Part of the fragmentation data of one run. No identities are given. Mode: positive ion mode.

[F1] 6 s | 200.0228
m/z (Th)	I
54.9848	540
56.9644	338
71.9494	411
98.9701	10000
116.9799	533
139.9938	1504
158.9704	269
158.9880	1075
159.0244	862
176.9963	352

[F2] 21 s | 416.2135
m/z (Th)	I
89.0540	819
103.0337	3116
103.0720	678
131.0603	229
133.0743	539
133.0833	1155
147.0545	1457
163.0822	341
177.0307	888
177.1002	444
191.0776	830
191.0836	369
207.1096	576
235.1045	2661
279.1269	669
283.0356	674
295.1564	459
323.1479	1080
353.1610	6521
399.1644	10000
399.2155	1067
399.2376	3468

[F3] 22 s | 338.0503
m/z (Th)	I
71.0371	2416
88.0649	1681
96.9208	1058
114.8956	384
177.0473	4495
179.0398	10000
285.0431	1815

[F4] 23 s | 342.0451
m/z (Th)	I
110.0717	1409
112.8963	7510
114.8909	2332
114.8949	960
226.0278	2693
286.7657	9097
288.7700	10000

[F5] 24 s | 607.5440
m/z (Th)	I
89.0601	1089
112.8973	4644
114.8939	4286
133.0814	333
136.9433	1013
268.8296	2129
270.8250	4513
284.9682	1949
292.8724	1904
307.0101	506
308.9841	1522
316.9260	514
426.7672	894
509.2538	4233
509.2765	10000
509.9525	1956
547.2060	2026
558.3167	3409
582.8338	2787

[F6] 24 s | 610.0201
m/z (Th)	I
112.8958	8353
114.8926	7672
136.9418	3076
218.9437	1944
234.9155	2769
236.9177	2527
260.7589	2122
268.8381	4849
270.8275	3244
278.8974	2468
292.8733	10000
293.8719	1689
294.8764	7172
296.8695	2546
307.0089	5181
308.0211	2307
308.8576	3464
309.0060	2599
310.8675	1737
316.9206	6727
318.9139	1759
424.7744	2708
450.8070	2790
490.8320	2183
511.7499	3716
527.7315	2265
572.8647	2359
607.8777	3239

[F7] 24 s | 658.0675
m/z (Th)	I
112.8970	5562
114.8919	3264
136.9408	6709
218.9393	2639
218.9501	2338
234.9164	4412
268.8339	2610
284.8086	2257
292.8750	6538
294.8729	6738
295.8746	2147
296.8690	2766
300.9484	3247
307.0176	6162
308.0166	3442
308.8486	3447
316.9212	10000
318.9184	3503
332.9005	2859
406.8178	3237
450.7964	2272
462.9516	2111
464.9373	4038
488.8367	3943
496.8984	2783
556.8642	2524
559.8350	5273
559.8708	2109

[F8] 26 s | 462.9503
m/z (Th)	I
112.8950	1516
136.9408	557
138.9431	204
166.9619	335
236.9146	665
307.0104	10000
364.9162	661
364.9594	331
462.9489	3574

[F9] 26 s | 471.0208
m/z (Th)	I
136.9409	406
218.9440	266
291.0441	1465
307.0150	10000
372.9755	397
373.0373	471
381.9415	201
389.0179	1527
471.0166	3267

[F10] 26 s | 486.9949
m/z (Th)	I
291.0392	341
306.0551	255
307.0131	10000
389.0167	1284
404.9947	450
486.9904	2654

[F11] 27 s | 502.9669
m/z (Th)	I
136.9406	201
307.0119	10000
404.9912	2507
502.9704	2316

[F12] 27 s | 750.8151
m/z (Th)	I
136.9397	1146
218.9444	1121
234.9194	2097
276.9053	2469
292.8792	8511
307.0099	2131
308.8539	1472
309.0075	931
316.9229	3164
332.8926	773
374.8788	1505
398.9221	988
414.9141	1439
456.8714	1630
472.8547	5215
473.0131	768
488.8276	938
496.9030	2993
512.8687	640
554.6885	666
554.8571	2426
554.8757	1296
570.8356	5078
578.7227	680
586.8109	685
594.8704	1293
652.8404	4656
750.8145	10000

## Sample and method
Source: Homo sapiens
Method: positive mode
Time: baseline
Clinical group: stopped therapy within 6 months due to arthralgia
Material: serum
Treatment: before aromatase inhibitor therapy
Dataset: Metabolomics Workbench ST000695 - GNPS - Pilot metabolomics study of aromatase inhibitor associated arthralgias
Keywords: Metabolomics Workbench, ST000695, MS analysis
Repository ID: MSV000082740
